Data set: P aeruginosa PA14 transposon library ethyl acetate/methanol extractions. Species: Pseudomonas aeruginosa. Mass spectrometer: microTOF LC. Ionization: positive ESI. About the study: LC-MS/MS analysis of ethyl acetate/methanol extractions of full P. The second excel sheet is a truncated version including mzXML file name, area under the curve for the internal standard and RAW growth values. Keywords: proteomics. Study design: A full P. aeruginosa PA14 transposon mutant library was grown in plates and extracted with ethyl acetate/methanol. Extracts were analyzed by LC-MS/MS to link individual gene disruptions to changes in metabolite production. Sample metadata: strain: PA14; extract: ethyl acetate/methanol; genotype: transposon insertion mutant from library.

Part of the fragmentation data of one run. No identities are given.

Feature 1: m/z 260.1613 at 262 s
mz = [130.060, 146.054, 147.060, 174.050, 175.057, 176.063, 186.051, 187.053, 188.066, 189.071, 200.067, 202.082, 258.147, 260.163]
rel = [2, 12, 7, 4, 37, 5, 13, 4, 9, 5, 3, 4, 17, 100]

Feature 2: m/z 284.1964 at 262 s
mz = [158.053, 159.061, 162.048, 172.071, 174.048, 175.056, 183.063, 184.071, 185.078, 186.055, 198.087, 212.104, 240.135, 284.200]
rel = [32, 46, 12, 29, 16, 23, 35, 83, 28, 25, 100, 15, 14, 32]

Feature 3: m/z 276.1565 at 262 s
mz = [146.053, 147.062, 159.058, 160.064, 161.066, 173.075, 174.075, 175.058, 176.061, 188.067, 189.073, 202.084, 273.203, 274.185]
rel = [9, 14, 4, 14, 6, 17, 3, 58, 7, 18, 9, 8, 26, 100]

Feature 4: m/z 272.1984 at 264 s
mz = [158.052, 159.062, 160.066, 168.076, 172.071, 173.076, 175.057, 184.071, 185.078, 186.085, 198.087, 199.094, 270.185, 272.200]
rel = [2, 37, 5, 3, 22, 6, 2, 27, 12, 5, 3, 1, 36, 100]

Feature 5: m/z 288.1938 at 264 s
mz = [158.053, 159.062, 160.067, 162.049, 172.070, 175.057, 183.064, 184.070, 185.077, 186.080, 198.086, 199.093, 286.179, 288.195]
rel = [9, 42, 4, 9, 12, 8, 4, 15, 6, 8, 23, 4, 36, 100]

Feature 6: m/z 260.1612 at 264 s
mz = [130.055, 146.055, 147.060, 159.064, 174.047, 175.059, 176.062, 186.049, 187.056, 188.066, 189.076, 200.093, 258.147, 260.162]
rel = [4, 9, 8, 2, 2, 38, 9, 12, 1, 4, 1, 1, 12, 100]

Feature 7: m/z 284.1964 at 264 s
mz = [158.052, 159.061, 160.066, 162.047, 172.070, 183.063, 184.070, 185.078, 186.053, 198.087, 199.092, 212.101, 240.134, 284.196]
rel = [23, 46, 15, 23, 38, 32, 83, 25, 20, 100, 18, 27, 15, 21]

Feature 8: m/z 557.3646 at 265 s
mz = [198.082, 270.182, 271.185, 272.197, 273.199, 284.192, 286.179, 287.184, 288.195, 289.195, 311.120, 367.111, 445.013, 470.002]
rel = [5, 73, 17, 61, 7, 5, 100, 9, 69, 7, 3, 4, 3, 4]

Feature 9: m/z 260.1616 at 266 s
mz = [104.036, 146.053, 147.062, 148.062, 162.050, 175.058, 176.062, 186.052, 187.059, 188.065, 201.075, 202.083, 258.147, 260.163]
rel = [2, 8, 10, 4, 2, 46, 6, 10, 3, 14, 3, 2, 4, 100]

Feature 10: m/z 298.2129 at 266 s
mz = [158.057, 159.062, 160.068, 172.069, 173.078, 183.061, 184.074, 188.072, 188.142, 198.086, 210.087, 259.000, 296.199, 298.216]
rel = [4, 32, 5, 40, 5, 9, 8, 6, 4, 6, 5, 4, 14, 100]

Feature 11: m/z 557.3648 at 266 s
mz = [198.083, 270.185, 271.183, 272.200, 273.204, 286.179, 287.178, 288.193, 289.193]
rel = [5, 41, 8, 59, 10, 100, 16, 26, 5]

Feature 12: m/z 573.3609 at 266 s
mz = [159.056, 184.072, 286.179, 287.181, 288.197, 289.197]
rel = [5, 4, 100, 22, 41, 4]

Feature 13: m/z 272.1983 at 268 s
mz = [158.056, 159.062, 160.065, 168.075, 172.070, 173.075, 175.058, 184.072, 185.077, 186.083, 188.067, 198.086, 270.185, 272.201]
rel = [1, 37, 7, 3, 23, 5, 5, 33, 17, 8, 1, 2, 38, 100]

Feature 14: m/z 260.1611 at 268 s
mz = [104.042, 119.065, 146.054, 147.060, 148.062, 175.057, 176.062, 185.146, 186.050, 188.066, 189.076, 201.071, 258.154, 260.163]
rel = [2, 2, 13, 8, 2, 35, 9, 2, 14, 4, 2, 4, 4, 100]

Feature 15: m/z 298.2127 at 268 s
mz = [158.056, 159.063, 160.066, 172.070, 173.073, 183.070, 184.075, 185.085, 186.091, 198.085, 210.090, 211.089, 296.201, 298.216]
rel = [3, 38, 9, 46, 18, 4, 8, 3, 8, 5, 4, 3, 8, 100]

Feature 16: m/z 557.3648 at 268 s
mz = [159.065, 270.185, 271.187, 272.202, 273.195, 284.205, 286.181, 288.196, 289.198, 298.208, 363.092, 396.182, 415.039, 524.170]
rel = [10, 96, 40, 100, 8, 12, 38, 87, 17, 7, 7, 7, 6, 7]

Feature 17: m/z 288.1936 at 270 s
mz = [158.052, 159.061, 160.065, 162.049, 172.068, 175.057, 176.063, 184.071, 186.081, 188.066, 198.088, 200.100, 286.180, 288.195]
rel = [4, 19, 3, 5, 5, 10, 2, 2, 7, 4, 3, 2, 9, 100]

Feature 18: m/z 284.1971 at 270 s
mz = [146.054, 158.054, 159.062, 160.068, 172.068, 174.048, 175.057, 184.069, 186.052, 188.066, 198.087, 199.091, 212.102, 284.198]
rel = [8, 6, 58, 10, 22, 6, 18, 11, 22, 7, 19, 7, 6, 100]

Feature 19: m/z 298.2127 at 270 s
mz = [158.052, 159.063, 160.066, 172.069, 173.080, 175.056, 184.068, 186.085, 196.073, 198.088, 199.101, 210.081, 296.192, 298.216]
rel = [6, 52, 7, 35, 7, 6, 8, 5, 5, 5, 4, 5, 8, 100]

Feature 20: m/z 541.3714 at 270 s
mz = [185.078, 270.185, 271.187, 272.199, 273.203]
rel = [3, 100, 17, 64, 10]

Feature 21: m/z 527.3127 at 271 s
mz = [130.147, 239.097, 257.096, 260.182, 270.184, 270.282, 271.191, 272.199, 273.205, 274.174, 275.177, 288.194, 320.135, 358.166]
rel = [9, 6, 6, 7, 69, 7, 7, 100, 14, 6, 6, 6, 6, 11]

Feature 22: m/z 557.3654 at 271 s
mz = [186.093, 199.064, 270.184, 271.189, 272.198, 273.202, 284.200, 285.204, 286.182, 287.180, 288.196, 289.200, 290.810, 328.169]
rel = [4, 4, 92, 22, 100, 18, 31, 14, 6, 6, 57, 8, 4, 6]

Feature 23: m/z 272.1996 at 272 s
mz = [158.054, 159.063, 160.067, 168.074, 172.071, 173.077, 184.072, 185.078, 186.086, 270.185, 272.202]
rel = [1, 36, 4, 2, 21, 4, 15, 7, 4, 16, 100]

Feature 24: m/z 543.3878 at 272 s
mz = [270.185, 271.186, 272.201, 273.203, 288.198]
rel = [31, 6, 100, 16, 3]

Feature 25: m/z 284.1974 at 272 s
mz = [146.056, 159.062, 172.069, 174.049, 175.057, 176.061, 184.071, 185.077, 186.055, 187.051, 188.065, 189.076, 200.068, 284.197]
rel = [28, 54, 33, 20, 79, 24, 48, 28, 100, 18, 44, 20, 22, 100]

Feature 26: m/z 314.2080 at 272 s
mz = [158.050, 159.064, 160.063, 162.050, 172.071, 175.058, 184.070, 185.077, 186.079, 188.066, 211.089, 216.101, 296.201, 314.209]
rel = [12, 54, 11, 13, 28, 12, 27, 8, 8, 13, 12, 9, 10, 100]

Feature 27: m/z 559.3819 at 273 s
mz = [159.065, 270.185, 271.186, 272.201, 273.202, 288.194, 289.201, 298.206]
rel = [4, 32, 7, 100, 22, 65, 8, 5]

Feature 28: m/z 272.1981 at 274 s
mz = [159.061, 160.065, 168.074, 172.070, 173.078, 175.059, 184.070, 185.079, 186.081, 188.066, 198.090, 200.100, 270.185, 272.199]
rel = [29, 3, 2, 18, 5, 3, 15, 6, 6, 1, 2, 1, 23, 100]

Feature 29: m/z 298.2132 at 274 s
mz = [130.060, 158.053, 159.061, 160.067, 172.070, 173.078, 174.077, 184.070, 185.075, 186.086, 197.077, 198.088, 296.201, 298.215]
rel = [1, 3, 31, 4, 34, 8, 1, 3, 2, 6, 2, 4, 6, 100]

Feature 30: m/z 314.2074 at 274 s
mz = [158.052, 159.060, 160.065, 172.071, 173.077, 174.049, 175.058, 176.060, 183.069, 184.070, 188.062, 212.105, 296.197, 314.211]
rel = [18, 54, 15, 41, 13, 12, 18, 20, 11, 40, 12, 13, 10, 100]

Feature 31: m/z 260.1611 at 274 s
mz = [146.056, 147.057, 148.062, 149.065, 175.058, 176.052, 186.053, 188.067, 196.960, 200.095, 202.074, 244.021, 258.144, 260.163]
rel = [6, 5, 4, 2, 22, 3, 6, 8, 2, 2, 2, 2, 10, 100]

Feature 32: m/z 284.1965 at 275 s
mz = [146.046, 159.061, 162.049, 172.071, 173.077, 174.048, 175.057, 176.058, 184.071, 185.080, 186.052, 188.063, 198.086, 284.198]
rel = [21, 94, 15, 26, 13, 19, 71, 19, 29, 18, 100, 29, 18, 69]

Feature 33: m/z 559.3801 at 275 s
mz = [175.069, 270.180, 271.186, 272.197, 273.198, 283.154, 286.176, 288.193, 289.199, 299.218, 301.184, 307.199, 313.363, 336.033]
rel = [8, 27, 23, 63, 17, 9, 11, 100, 16, 6, 7, 7, 7, 10]

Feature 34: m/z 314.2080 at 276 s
mz = [158.054, 159.062, 162.049, 172.070, 175.056, 184.072, 185.077, 186.083, 188.067, 196.072, 198.088, 212.104, 296.200, 314.212]
rel = [15, 43, 10, 26, 9, 22, 12, 8, 10, 11, 13, 10, 11, 100]

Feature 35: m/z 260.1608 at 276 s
mz = [102.954, 119.063, 133.043, 146.052, 147.058, 175.056, 176.063, 186.053, 188.067, 189.070, 200.077, 202.075, 258.150, 260.165]
rel = [3, 2, 3, 7, 11, 36, 9, 9, 9, 4, 3, 3, 5, 100]

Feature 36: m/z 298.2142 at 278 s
mz = [145.045, 158.053, 159.062, 160.065, 172.071, 173.076, 184.071, 186.085, 198.087, 199.092, 200.102, 210.092, 296.203, 298.217]
rel = [3, 2, 30, 6, 38, 8, 4, 4, 5, 1, 1, 2, 7, 100]

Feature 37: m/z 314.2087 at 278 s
mz = [146.054, 158.053, 159.062, 160.068, 162.049, 172.071, 174.049, 175.059, 184.072, 188.065, 198.087, 216.098, 296.202, 314.209]
rel = [6, 10, 47, 12, 7, 30, 7, 14, 18, 11, 7, 8, 11, 100]

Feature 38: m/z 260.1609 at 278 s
mz = [93.048, 146.055, 147.062, 164.056, 175.059, 176.059, 186.050, 188.068, 190.027, 200.068, 203.100, 211.043, 258.145, 260.164]
rel = [2, 8, 7, 5, 42, 5, 12, 8, 4, 3, 4, 3, 7, 100]

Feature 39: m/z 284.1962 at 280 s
mz = [146.053, 147.060, 159.061, 172.072, 174.049, 175.058, 184.072, 185.077, 186.052, 188.065, 189.076, 200.065, 202.088, 284.199]
rel = [13, 5, 9, 6, 11, 45, 9, 10, 100, 28, 7, 8, 6, 35]

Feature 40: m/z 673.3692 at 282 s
mz = [169.041, 211.128, 315.098, 316.108, 333.110, 357.195, 358.178, 372.222, 381.262, 382.262, 503.243, 527.326, 528.309, 673.376]
rel = [16, 35, 58, 20, 9, 8, 9, 9, 58, 16, 35, 15, 13, 100]

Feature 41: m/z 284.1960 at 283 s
mz = [146.053, 159.061, 172.068, 174.048, 175.057, 176.062, 184.069, 186.050, 187.053, 188.066, 189.072, 201.075, 202.080, 284.197]
rel = [12, 10, 6, 7, 31, 5, 11, 100, 9, 17, 5, 7, 6, 19]

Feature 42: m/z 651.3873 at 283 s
mz = [95.039, 111.104, 135.107, 147.063, 153.051, 153.121, 154.125, 171.133, 172.138, 189.142, 197.085, 239.086, 257.096, 274.174]
rel = [6, 7, 22, 5, 12, 100, 24, 48, 8, 6, 6, 18, 7, 6]

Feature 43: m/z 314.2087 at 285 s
mz = [158.055, 159.062, 160.066, 162.050, 172.071, 175.059, 176.062, 184.072, 185.078, 186.085, 188.067, 196.072, 198.087, 314.212]
rel = [9, 31, 11, 12, 38, 11, 9, 26, 13, 14, 14, 11, 10, 100]

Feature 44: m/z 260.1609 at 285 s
mz = [146.054, 147.060, 161.049, 162.046, 175.057, 176.062, 186.048, 187.051, 188.067, 200.104, 202.080, 215.091, 239.995, 260.165]
rel = [17, 17, 7, 5, 58, 16, 11, 6, 12, 7, 6, 6, 6, 100]

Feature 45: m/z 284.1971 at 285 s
mz = [146.052, 159.064, 172.073, 173.079, 174.049, 175.059, 176.065, 184.075, 185.079, 186.052, 188.068, 200.066, 202.081, 284.200]
rel = [10, 20, 8, 6, 7, 51, 6, 16, 15, 100, 19, 9, 11, 41]

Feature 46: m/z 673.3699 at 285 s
mz = [194.108, 280.085, 286.205, 315.105, 316.113, 333.118, 381.262, 382.276, 409.089, 503.242, 504.240, 527.316, 528.331, 673.376]
rel = [9, 10, 12, 81, 8, 32, 87, 9, 8, 25, 20, 50, 8, 100]

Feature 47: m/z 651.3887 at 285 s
mz = [81.058, 95.076, 135.114, 153.046, 153.121, 154.124, 159.057, 171.133, 172.141, 183.065, 189.147, 239.093, 275.104, 288.191]
rel = [7, 8, 22, 8, 100, 12, 8, 84, 11, 9, 13, 15, 10, 10]

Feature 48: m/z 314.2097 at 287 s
mz = [158.055, 159.062, 160.067, 162.048, 172.070, 173.074, 174.051, 175.059, 184.070, 188.066, 198.085, 216.100, 296.198, 314.212]
rel = [15, 40, 11, 9, 28, 7, 7, 12, 12, 10, 7, 9, 8, 100]

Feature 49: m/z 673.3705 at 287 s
mz = [111.030, 211.127, 315.104, 316.107, 333.119, 357.184, 381.258, 382.259, 486.956, 503.244, 527.320, 528.315, 671.346, 673.377]
rel = [6, 6, 30, 9, 8, 9, 35, 7, 7, 26, 14, 7, 9, 100]

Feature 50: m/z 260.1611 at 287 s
mz = [130.053, 135.065, 146.052, 147.063, 174.050, 175.058, 176.062, 186.065, 188.069, 189.061, 189.877, 258.150, 260.165]
rel = [3, 5, 7, 15, 8, 39, 11, 5, 7, 3, 3, 9, 100]

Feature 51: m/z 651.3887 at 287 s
mz = [85.011, 95.070, 111.030, 125.120, 135.108, 136.112, 153.120, 154.123, 171.131, 189.145, 239.086, 240.093, 275.110, 293.123]
rel = [7, 4, 6, 5, 21, 4, 100, 13, 63, 10, 13, 5, 8, 7]

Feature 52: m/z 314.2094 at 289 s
mz = [158.055, 159.062, 160.067, 162.049, 172.071, 175.056, 183.065, 184.069, 188.066, 198.086, 212.103, 216.099, 296.200, 314.212]
rel = [13, 43, 8, 7, 28, 13, 6, 8, 9, 7, 5, 7, 7, 100]

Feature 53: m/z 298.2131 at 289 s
mz = [146.052, 159.061, 160.067, 172.069, 175.059, 183.059, 184.072, 185.075, 200.070, 210.086, 211.093, 224.106, 296.202, 298.216]
rel = [11, 36, 7, 42, 19, 7, 28, 8, 6, 10, 11, 7, 48, 100]

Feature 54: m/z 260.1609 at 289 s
mz = [93.048, 130.053, 146.052, 147.060, 158.069, 159.032, 160.055, 162.021, 175.059, 182.097, 199.032, 200.068, 258.146, 260.163]
rel = [4, 4, 19, 7, 4, 4, 4, 4, 35, 4, 4, 4, 5, 100]

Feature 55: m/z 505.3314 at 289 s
mz = [95.072, 107.076, 135.111, 153.119, 154.127, 171.132, 172.146, 173.160, 189.131, 276.204, 288.187, 289.199, 403.960, 503.353]
rel = [14, 22, 22, 100, 19, 54, 9, 8, 8, 8, 18, 12, 11, 7]

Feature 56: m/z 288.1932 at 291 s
mz = [146.053, 147.061, 174.052, 175.059, 176.062, 186.051, 187.054, 188.067, 189.072, 200.070, 202.084, 286.182, 288.197]
rel = [4, 4, 2, 33, 4, 24, 4, 13, 3, 3, 4, 31, 100]

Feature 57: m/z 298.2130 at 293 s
mz = [145.045, 159.062, 160.068, 168.075, 172.073, 173.078, 176.058, 183.062, 184.070, 185.081, 186.087, 210.090, 296.202, 298.216]
rel = [4, 18, 8, 5, 21, 10, 3, 3, 26, 16, 7, 5, 11, 100]

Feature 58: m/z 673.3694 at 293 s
mz = [210.045, 211.128, 315.105, 316.103, 333.118, 357.190, 381.260, 382.255, 503.247, 504.246, 527.311, 528.323, 537.226, 673.377]
rel = [6, 20, 50, 9, 12, 11, 51, 15, 37, 6, 18, 7, 6, 100]

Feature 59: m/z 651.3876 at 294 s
mz = [95.072, 97.053, 129.051, 135.109, 153.047, 153.121, 154.123, 171.059, 171.133, 172.135, 189.144, 201.070, 239.089, 293.117]
rel = [11, 8, 6, 14, 9, 98, 17, 8, 100, 11, 7, 8, 14, 14]

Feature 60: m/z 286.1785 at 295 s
mz = [146.054, 147.062, 174.050, 175.058, 176.064, 186.052, 187.055, 188.067, 189.076, 200.069, 201.076, 202.083]
rel = [10, 4, 8, 34, 5, 100, 11, 18, 3, 7, 5, 9]

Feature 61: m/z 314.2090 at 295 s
mz = [146.055, 147.062, 158.055, 159.063, 162.050, 172.073, 174.052, 175.058, 184.073, 188.067, 198.089, 202.079, 312.230, 314.213]
rel = [13, 5, 4, 16, 4, 7, 9, 31, 5, 10, 8, 4, 21, 100]

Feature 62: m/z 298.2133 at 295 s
mz = [158.053, 159.062, 168.074, 172.071, 173.074, 184.071, 185.079, 186.087, 196.076, 199.090, 210.091, 211.097, 296.203, 298.216]
rel = [3, 23, 4, 17, 5, 26, 21, 9, 4, 3, 7, 5, 12, 100]

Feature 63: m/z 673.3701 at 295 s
mz = [211.130, 315.108, 316.106, 333.119, 357.199, 381.262, 382.261, 383.274, 427.233, 428.246, 503.251, 504.256, 527.319, 528.330]
rel = [20, 59, 8, 17, 15, 100, 29, 9, 7, 7, 32, 12, 20, 9]

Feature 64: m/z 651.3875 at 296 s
mz = [85.013, 111.105, 135.110, 136.115, 153.047, 153.122, 154.124, 171.134, 172.139, 189.146, 239.091, 257.100, 275.111, 293.125]
rel = [5, 5, 21, 4, 3, 100, 10, 65, 10, 8, 8, 8, 4, 7]

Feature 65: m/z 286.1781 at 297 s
mz = [146.053, 147.060, 174.053, 175.059, 186.052, 187.054, 188.066, 200.066, 201.075, 202.084, 286.182]
rel = [10, 6, 5, 28, 79, 9, 17, 5, 3, 6, 100]

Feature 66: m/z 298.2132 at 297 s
mz = [159.062, 160.066, 168.075, 172.070, 173.077, 184.071, 185.079, 186.086, 198.089, 199.091, 200.101, 210.085, 296.200, 298.217]
rel = [22, 3, 3, 21, 3, 37, 17, 6, 5, 2, 2, 3, 4, 100]

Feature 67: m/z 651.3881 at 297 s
mz = [111.102, 129.047, 135.110, 147.059, 153.047, 153.122, 154.124, 171.134, 172.138, 189.146, 239.091, 257.100, 275.107, 293.123]
rel = [6, 5, 30, 5, 8, 100, 14, 92, 10, 10, 13, 8, 7, 8]

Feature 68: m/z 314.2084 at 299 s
mz = [146.055, 147.061, 158.053, 159.060, 172.069, 174.052, 175.057, 176.062, 184.071, 185.076, 188.065, 198.089, 312.227, 314.212]
rel = [13, 7, 6, 26, 15, 10, 33, 8, 10, 5, 23, 18, 16, 100]

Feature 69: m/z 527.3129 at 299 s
mz = [185.059, 187.056, 196.165, 211.127, 238.024, 263.131, 270.201, 286.200, 300.222, 329.145, 357.182, 381.261, 382.259, 525.324]
rel = [11, 19, 9, 100, 10, 13, 10, 12, 14, 11, 64, 77, 14, 10]

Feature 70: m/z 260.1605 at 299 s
mz = [130.060, 146.060, 147.062, 149.065, 174.050, 175.056, 176.059, 186.049, 188.063, 202.083, 207.089, 228.917, 260.162]
rel = [5, 9, 26, 7, 7, 88, 13, 18, 27, 5, 5, 9, 100]

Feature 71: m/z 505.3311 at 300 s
mz = [85.013, 93.060, 95.071, 97.053, 98.058, 111.075, 135.110, 153.119, 167.148, 171.131, 172.138, 242.142, 306.071, 401.159]
rel = [5, 6, 7, 6, 5, 5, 35, 100, 5, 51, 10, 5, 5, 7]

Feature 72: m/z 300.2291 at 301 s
mz = [130.060, 159.061, 160.068, 172.071, 173.076, 175.056, 184.071, 185.079, 186.084, 198.089, 298.216, 300.231]
rel = [2, 20, 3, 21, 2, 1, 25, 10, 3, 3, 47, 100]

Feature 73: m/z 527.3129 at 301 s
mz = [169.032, 183.101, 187.053, 191.020, 211.126, 212.128, 227.117, 247.047, 312.224, 357.191, 381.254, 382.278, 435.185, 527.317]
rel = [9, 7, 11, 7, 79, 16, 7, 10, 8, 96, 65, 13, 8, 100]

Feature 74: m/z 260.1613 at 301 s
mz = [97.982, 146.045, 146.953, 147.059, 151.032, 175.059, 176.060, 186.049, 188.068, 189.070, 200.104, 204.091, 258.144, 260.161]
rel = [6, 4, 5, 10, 5, 59, 10, 6, 11, 5, 4, 6, 4, 100]

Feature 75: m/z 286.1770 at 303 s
mz = [146.053, 147.061, 162.054, 175.058, 176.062, 184.069, 186.051, 187.053, 188.066, 189.074, 200.067, 201.076, 202.081, 286.179]
rel = [15, 8, 4, 35, 3, 3, 59, 9, 17, 6, 7, 3, 4, 100]

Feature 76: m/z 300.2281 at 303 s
mz = [159.062, 160.067, 168.078, 172.070, 184.072, 185.079, 186.086, 198.087, 298.217, 300.232]
rel = [23, 3, 3, 10, 28, 18, 5, 3, 87, 100]

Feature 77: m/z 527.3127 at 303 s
mz = [169.041, 185.016, 211.129, 212.131, 242.153, 272.151, 314.210, 317.121, 357.185, 358.193, 381.260, 382.259, 410.702, 527.317]
rel = [8, 5, 78, 14, 6, 6, 5, 7, 33, 10, 59, 7, 5, 100]

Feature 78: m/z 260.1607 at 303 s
mz = [146.050, 147.064, 158.054, 160.072, 175.057, 176.060, 186.054, 188.074, 189.070, 200.953, 203.082, 213.123, 258.152, 260.162]
rel = [9, 13, 9, 5, 32, 8, 5, 7, 24, 5, 4, 6, 11, 100]

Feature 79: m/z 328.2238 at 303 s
mz = [158.054, 159.063, 160.067, 162.051, 172.071, 175.052, 176.064, 184.072, 186.086, 198.088, 199.090, 312.213, 325.234, 326.249]
rel = [23, 86, 11, 11, 91, 9, 18, 10, 14, 10, 11, 10, 18, 100]

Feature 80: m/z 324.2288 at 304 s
mz = [146.055, 159.066, 160.083, 168.081, 172.069, 182.092, 183.060, 184.073, 185.079, 186.080, 198.088, 199.088, 212.100, 324.232]
rel = [19, 26, 12, 12, 100, 12, 20, 26, 29, 11, 41, 18, 10, 82]

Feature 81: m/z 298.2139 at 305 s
mz = [158.054, 159.062, 160.066, 168.074, 172.071, 173.077, 184.071, 185.079, 186.085, 198.086, 298.217]
rel = [1, 20, 3, 4, 15, 2, 36, 16, 9, 3, 100]

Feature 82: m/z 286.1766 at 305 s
mz = [133.043, 146.055, 172.073, 174.050, 175.057, 176.060, 186.051, 187.054, 188.064, 189.074, 200.076, 201.073, 202.082, 286.179]
rel = [2, 13, 3, 5, 33, 3, 67, 9, 19, 4, 4, 4, 6, 100]

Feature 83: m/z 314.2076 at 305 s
mz = [130.055, 146.051, 159.061, 162.050, 172.070, 174.049, 175.057, 176.062, 186.055, 188.067, 189.072, 209.084, 312.199, 314.210]
rel = [3, 14, 20, 5, 6, 7, 31, 9, 6, 18, 5, 4, 7, 100]

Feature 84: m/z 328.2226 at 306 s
mz = [158.051, 159.060, 160.064, 172.071, 173.074, 175.054, 184.084, 185.077, 186.085, 188.063, 198.084, 216.101, 325.234, 326.246]
rel = [5, 22, 6, 75, 20, 9, 6, 5, 12, 8, 7, 4, 12, 100]

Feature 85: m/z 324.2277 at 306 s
mz = [159.059, 160.068, 172.074, 173.075, 183.062, 184.069, 185.074, 186.083, 196.067, 198.087, 199.090, 210.084, 225.105, 324.230]
rel = [17, 7, 62, 7, 12, 17, 7, 15, 6, 24, 12, 11, 9, 100]

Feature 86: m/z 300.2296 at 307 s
mz = [158.054, 159.063, 160.067, 168.076, 172.071, 173.077, 184.072, 185.079, 186.083, 198.087, 214.121, 298.217, 300.233]
rel = [1, 17, 3, 1, 17, 5, 7, 4, 2, 1, 1, 21, 100]

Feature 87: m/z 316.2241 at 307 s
mz = [146.051, 159.064, 160.065, 162.050, 172.071, 174.051, 175.059, 186.084, 188.064, 189.073, 214.122, 298.220, 314.210, 316.229]
rel = [5, 30, 5, 9, 10, 4, 11, 11, 8, 3, 4, 4, 36, 100]

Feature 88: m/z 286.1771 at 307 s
mz = [115.043, 146.054, 147.059, 174.056, 175.059, 176.067, 186.051, 187.060, 188.066, 189.078, 190.080, 201.075, 202.078, 286.181]
rel = [4, 12, 11, 8, 56, 7, 81, 3, 19, 4, 3, 4, 8, 100]

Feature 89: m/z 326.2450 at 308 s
mz = [146.049, 159.062, 160.070, 172.071, 173.074, 183.066, 184.075, 185.077, 186.087, 196.076, 198.088, 199.093, 324.234, 326.248]
rel = [3, 22, 7, 34, 6, 3, 9, 3, 12, 4, 21, 3, 66, 100]

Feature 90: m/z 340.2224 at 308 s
mz = [69.043, 159.065, 162.046, 172.075, 176.070, 183.059, 186.082, 187.090, 198.089, 238.120, 244.129, 283.305, 324.236, 325.232]
rel = [25, 100, 34, 59, 36, 28, 33, 25, 81, 26, 31, 27, 27, 23]

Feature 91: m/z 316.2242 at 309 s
mz = [144.037, 158.052, 159.062, 160.068, 162.049, 172.071, 175.059, 176.064, 186.086, 188.068, 214.121, 298.216, 314.212, 316.229]
rel = [3, 4, 34, 4, 12, 12, 9, 4, 13, 4, 2, 3, 26, 100]
